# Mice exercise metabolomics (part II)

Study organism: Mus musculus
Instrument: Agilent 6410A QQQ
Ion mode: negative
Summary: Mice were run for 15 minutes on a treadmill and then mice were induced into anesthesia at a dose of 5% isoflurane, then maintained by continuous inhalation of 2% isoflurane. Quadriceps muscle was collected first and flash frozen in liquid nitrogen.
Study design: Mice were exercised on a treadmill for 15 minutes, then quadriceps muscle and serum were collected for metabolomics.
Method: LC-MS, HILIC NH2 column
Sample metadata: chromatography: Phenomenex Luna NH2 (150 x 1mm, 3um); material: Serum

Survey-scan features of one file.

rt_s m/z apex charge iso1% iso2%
1892 230.995 1.2e3 - - -
1892 174.067 1.2e3 - - -
1893 209.076 2.1e3 - - -
1893 271.096 1.8e3 - - -
1895 249.030 2.6e3 - - -
1897 330.995 1.1e3 - - -
1901 209.077 1.8e3 - - -
1901 318.155 1.2e3 - - -
1902 285.053 2.6e3 - - -
1903 225.088 1.3e3 - - -
1907 289.127 1.0e3 - - -
1908 286.918 2.1e3 - - -
1908 275.116 1.7e3 - - -
1909 293.185 1.6e3 - - -
1910 194.943 1.9e3 - - -
1910 192.077 1.3e3 - - -
1910 292.897 1.3e3 - - -
1910 274.063 1.1e3 - - -
1911 174.066 1.4e3 - - -
1913 156.960 1.4e3 - - -
1914 241.226 2.1e3 - - -
1914 325.031 1.2e3 - - -
1914 284.275 1.2e3 - - -
1914 373.193 1.1e3 - - -
1916 227.208 2.5e3 - - -
1917 156.956 1.5e3 - - -
1918 133.003 1.1e3 - - -
1919 211.073 1.2e3 - - -
1920 286.109 1.2e3 - - -
1921 271.098 1.7e3 - - -
1922 256.243 2.3e3 - - -
1922 241.223 1.8e3 - - -
1922 192.078 1.2e3 - - -
1923 194.940 2.2e3 - - -
1925 275.116 1.7e3 - - -
1926 177.046 2.3e3 - - -
1927 249.032 2.6e3 - - -
1927 269.251 1.1e3 - - -
1927 138.947 1.1e3 - - -
1927 330.986 1.1e3 - - -
